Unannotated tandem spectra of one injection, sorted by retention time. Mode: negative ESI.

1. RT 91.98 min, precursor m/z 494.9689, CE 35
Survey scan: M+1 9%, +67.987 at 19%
431.0405,"100"

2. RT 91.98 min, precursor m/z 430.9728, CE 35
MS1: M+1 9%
281.0981,"100"
168.9213,"91"
399.2664,"20"
412.7507,"20"
230.9699,"16"
269.2960,"8"
387.1118,"8"
221.1438,"6"
339.2222,"5"
385.1408,"4"
341.3358,"4"

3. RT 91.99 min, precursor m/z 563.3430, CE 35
269.1393,"100"
517.0871,"52"
281.2245,"24"
431.1577,"20"
270.2069,"8"
545.7678,"6"

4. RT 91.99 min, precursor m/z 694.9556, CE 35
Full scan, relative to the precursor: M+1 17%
631.0538,"100"

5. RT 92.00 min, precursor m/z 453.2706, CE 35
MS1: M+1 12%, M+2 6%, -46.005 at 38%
407.3214,"100"
435.0399,"5"

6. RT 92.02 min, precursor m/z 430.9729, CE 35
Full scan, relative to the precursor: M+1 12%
168.9997,"100"
281.0165,"81"
399.2578,"23"
413.4068,"18"
387.4737,"15"
269.0868,"14"
412.3284,"12"
231.0642,"8"
282.0619,"7"
221.1938,"5"
357.1314,"4"

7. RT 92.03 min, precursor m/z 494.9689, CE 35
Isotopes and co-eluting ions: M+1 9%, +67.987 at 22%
431.0517,"100"

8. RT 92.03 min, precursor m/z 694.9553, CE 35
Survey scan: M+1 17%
631.0252,"100"

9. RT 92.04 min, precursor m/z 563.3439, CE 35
269.0583,"100"
517.0803,"35"
281.2299,"16"
431.2062,"16"
270.0576,"11"

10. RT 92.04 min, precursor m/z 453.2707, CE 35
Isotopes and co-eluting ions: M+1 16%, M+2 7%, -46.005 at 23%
407.3294,"100"
435.2441,"5"

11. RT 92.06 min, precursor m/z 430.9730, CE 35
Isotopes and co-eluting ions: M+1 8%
281.0237,"100"
168.9830,"58"
399.4563,"16"
231.0330,"11"
398.7904,"9"
269.1047,"9"
384.2258,"8"
387.3109,"6"
410.8931,"5"
326.1462,"5"
389.3358,"5"
145.8239,"4"

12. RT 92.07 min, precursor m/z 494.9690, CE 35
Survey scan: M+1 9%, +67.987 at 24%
431.0166,"100"

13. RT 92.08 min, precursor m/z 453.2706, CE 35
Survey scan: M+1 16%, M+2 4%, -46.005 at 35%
407.3429,"100"
435.1533,"6"

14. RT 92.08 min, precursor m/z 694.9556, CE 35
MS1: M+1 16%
631.0930,"100"

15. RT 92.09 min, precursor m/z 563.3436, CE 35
269.0871,"100"
517.1640,"33"
431.2531,"18"
281.2235,"16"
270.0617,"5"
545.2501,"4"
432.2443,"4"

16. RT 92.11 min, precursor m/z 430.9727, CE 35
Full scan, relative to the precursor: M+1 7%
281.0647,"100"
168.9982,"71"
412.9488,"40"
399.3271,"21"
230.9763,"15"
386.9001,"11"
269.2415,"9"
385.4169,"6"
218.9833,"6"
303.1581,"4"
403.1898,"4"

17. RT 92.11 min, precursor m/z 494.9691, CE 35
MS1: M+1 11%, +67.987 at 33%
431.0370,"100"

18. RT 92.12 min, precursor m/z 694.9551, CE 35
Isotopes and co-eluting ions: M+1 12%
631.1108,"100"

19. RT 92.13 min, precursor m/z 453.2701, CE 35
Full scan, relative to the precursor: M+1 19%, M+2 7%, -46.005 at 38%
407.3404,"100"
435.0496,"4"

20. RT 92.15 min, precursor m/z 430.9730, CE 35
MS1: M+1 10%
281.0934,"100"
169.0189,"90"
399.3739,"41"
412.9070,"23"
385.0672,"15"
269.0287,"12"
339.3374,"12"
231.0700,"10"
413.7608,"10"
340.3418,"10"
371.1873,"9"
398.3070,"7"
342.1198,"7"
282.2802,"7"
277.2409,"6"
386.2541,"6"
368.9200,"5"
387.3988,"5"
268.0514,"5"
180.8172,"5"

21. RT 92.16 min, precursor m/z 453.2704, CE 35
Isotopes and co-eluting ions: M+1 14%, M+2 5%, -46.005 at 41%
407.4172,"100"
435.2146,"5"

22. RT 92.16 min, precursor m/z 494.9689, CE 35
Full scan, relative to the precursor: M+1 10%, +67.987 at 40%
431.1095,"100"

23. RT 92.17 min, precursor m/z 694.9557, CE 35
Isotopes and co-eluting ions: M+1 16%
631.0278,"100"

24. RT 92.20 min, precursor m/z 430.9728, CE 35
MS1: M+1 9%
280.9993,"100"
168.9889,"89"
413.2429,"55"
387.1049,"28"
399.2397,"28"
412.3249,"13"
414.2025,"12"
231.0715,"12"
411.1899,"9"
397.9927,"8"
219.1535,"8"
415.2815,"6"
342.7301,"6"
371.2539,"6"
384.3498,"5"
395.7126,"5"
369.3624,"5"
302.2273,"5"

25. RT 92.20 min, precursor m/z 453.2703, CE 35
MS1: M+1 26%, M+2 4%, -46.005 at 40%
407.3120,"100"
435.0336,"6"

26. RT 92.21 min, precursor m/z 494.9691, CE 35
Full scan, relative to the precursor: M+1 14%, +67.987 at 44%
431.0566,"100"

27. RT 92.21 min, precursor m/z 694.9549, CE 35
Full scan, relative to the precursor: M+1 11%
631.0003,"100"

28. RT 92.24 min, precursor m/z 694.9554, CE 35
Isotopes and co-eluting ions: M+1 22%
631.0784,"100"

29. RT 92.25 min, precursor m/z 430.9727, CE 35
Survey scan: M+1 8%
281.0537,"100"
169.0126,"83"
399.3031,"54"
413.2170,"15"
403.2034,"9"
384.4178,"8"
371.2851,"8"
323.2678,"8"
359.2486,"8"
269.1338,"7"
402.2410,"7"
398.0592,"7"
412.2036,"7"
288.2481,"7"
257.2748,"6"
341.3603,"5"
414.1252,"5"
357.3832,"4"
375.4485,"4"

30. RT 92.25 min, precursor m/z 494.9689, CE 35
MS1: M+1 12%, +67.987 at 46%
431.1425,"100"
456.2165,"4"

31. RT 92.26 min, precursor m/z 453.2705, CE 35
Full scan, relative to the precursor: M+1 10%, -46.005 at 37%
407.3476,"100"
434.9756,"5"

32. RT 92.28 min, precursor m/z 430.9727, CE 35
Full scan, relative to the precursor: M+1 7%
281.0910,"100"
399.4121,"74"
168.9746,"56"
413.0491,"45"
341.7146,"14"
231.1241,"14"
327.1904,"12"
386.7966,"10"
342.4055,"10"
269.2942,"10"
395.3725,"10"
413.9234,"9"
232.0354,"8"
221.0777,"8"
340.3619,"8"
302.1458,"7"
288.1569,"7"
324.9914,"7"
343.4015,"7"
352.3430,"6"
279.3329,"6"
403.3199,"6"
213.1371,"6"
415.3562,"6"
381.2311,"6"
210.1736,"5"
339.3498,"5"
371.4518,"5"

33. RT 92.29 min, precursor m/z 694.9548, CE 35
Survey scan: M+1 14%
631.0151,"100"

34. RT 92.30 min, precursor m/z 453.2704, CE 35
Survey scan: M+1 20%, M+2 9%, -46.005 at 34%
407.3190,"100"
435.2036,"5"

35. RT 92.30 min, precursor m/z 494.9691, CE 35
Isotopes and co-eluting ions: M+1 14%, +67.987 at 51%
431.1209,"100"

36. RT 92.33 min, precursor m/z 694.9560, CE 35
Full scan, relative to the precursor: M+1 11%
631.0251,"100"

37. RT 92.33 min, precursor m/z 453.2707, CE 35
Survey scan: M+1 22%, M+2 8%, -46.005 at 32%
407.3626,"100"
435.1779,"5"

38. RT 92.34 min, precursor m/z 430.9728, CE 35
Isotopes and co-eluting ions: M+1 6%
281.0036,"100"
169.0179,"98"
399.3608,"40"
413.2487,"39"
230.8673,"17"
387.3310,"17"
219.1518,"15"
269.1438,"15"
412.4329,"12"
257.0260,"11"
279.1530,"11"
355.1816,"9"
385.0426,"9"
402.3442,"8"
411.3115,"6"
255.2388,"6"
152.8590,"6"
343.3076,"6"
352.8538,"6"
384.3195,"6"
339.3565,"6"
356.2509,"5"
207.1388,"5"
388.0831,"5"
327.2920,"5"
335.2999,"4"

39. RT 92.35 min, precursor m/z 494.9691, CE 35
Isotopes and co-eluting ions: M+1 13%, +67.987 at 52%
431.1248,"100"
456.2539,"6"

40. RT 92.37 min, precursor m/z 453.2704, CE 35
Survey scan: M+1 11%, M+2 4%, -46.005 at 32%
407.4103,"100"
435.0656,"5"

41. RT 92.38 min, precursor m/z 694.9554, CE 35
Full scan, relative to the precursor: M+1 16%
631.0314,"100"

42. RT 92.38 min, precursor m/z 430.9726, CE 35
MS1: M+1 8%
281.0863,"100"
169.0038,"77"
399.2827,"66"
413.1468,"51"
414.9247,"29"
386.7901,"15"
389.4025,"11"
403.2583,"11"
385.4526,"10"
391.0374,"9"
384.3784,"9"
287.9287,"8"
326.6779,"7"
231.1437,"7"
355.0167,"7"
370.9373,"6"
257.2961,"6"
269.2539,"5"
302.2028,"4"
339.1438,"4"

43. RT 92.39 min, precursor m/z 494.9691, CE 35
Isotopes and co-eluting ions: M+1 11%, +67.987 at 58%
431.0991,"100"
477.3980,"5"
456.2950,"5"

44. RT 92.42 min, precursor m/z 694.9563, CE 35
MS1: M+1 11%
631.0089,"100"

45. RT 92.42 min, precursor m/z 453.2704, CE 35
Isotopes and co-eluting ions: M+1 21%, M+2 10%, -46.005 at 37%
407.4119,"100"
435.2139,"5"

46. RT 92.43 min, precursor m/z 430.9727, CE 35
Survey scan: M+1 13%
281.0827,"100"
168.9896,"89"
413.3050,"82"
399.3409,"65"
412.7008,"24"
268.9064,"21"
403.4634,"19"
384.2934,"19"
347.2617,"17"
385.3679,"17"
340.4228,"12"
344.0899,"10"
257.1360,"9"
414.3564,"9"
355.2720,"9"
276.2773,"8"
395.2234,"8"
230.8470,"7"
357.1579,"7"
282.1610,"7"
411.1210,"6"
331.9583,"6"
386.3607,"6"
218.9803,"6"
359.4442,"5"
277.8695,"5"
284.1230,"5"
373.2727,"4"

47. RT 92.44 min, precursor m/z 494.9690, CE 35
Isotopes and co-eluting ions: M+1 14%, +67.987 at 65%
431.0255,"100"

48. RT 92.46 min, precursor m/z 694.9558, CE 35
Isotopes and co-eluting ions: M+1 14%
631.0436,"100"

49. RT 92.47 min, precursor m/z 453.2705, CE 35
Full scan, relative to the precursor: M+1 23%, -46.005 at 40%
407.4064,"100"
435.1097,"6"

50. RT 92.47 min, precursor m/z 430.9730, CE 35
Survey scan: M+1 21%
168.9180,"100"
281.1000,"90"
413.3192,"38"
399.3514,"35"
356.2621,"16"
230.9969,"12"
269.1363,"11"
268.2420,"10"
342.3392,"10"
411.0455,"9"
385.4044,"8"
288.0912,"8"
339.3310,"7"
327.2194,"7"
412.3219,"7"
253.2765,"7"
403.3878,"7"
267.0685,"6"
398.3283,"6"
384.2293,"5"
302.3325,"5"

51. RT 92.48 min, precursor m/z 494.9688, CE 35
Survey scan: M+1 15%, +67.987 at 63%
431.0984,"100"

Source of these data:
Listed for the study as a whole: Petroselinum crispum, blank sample
MS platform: LTQ-FT (Thermo Fisher Scientific)
Sample: treatment: cultivation shelf grown; cultivar: Paramount; tissue: root
Study: LC-MS analysis of parsley
Accession: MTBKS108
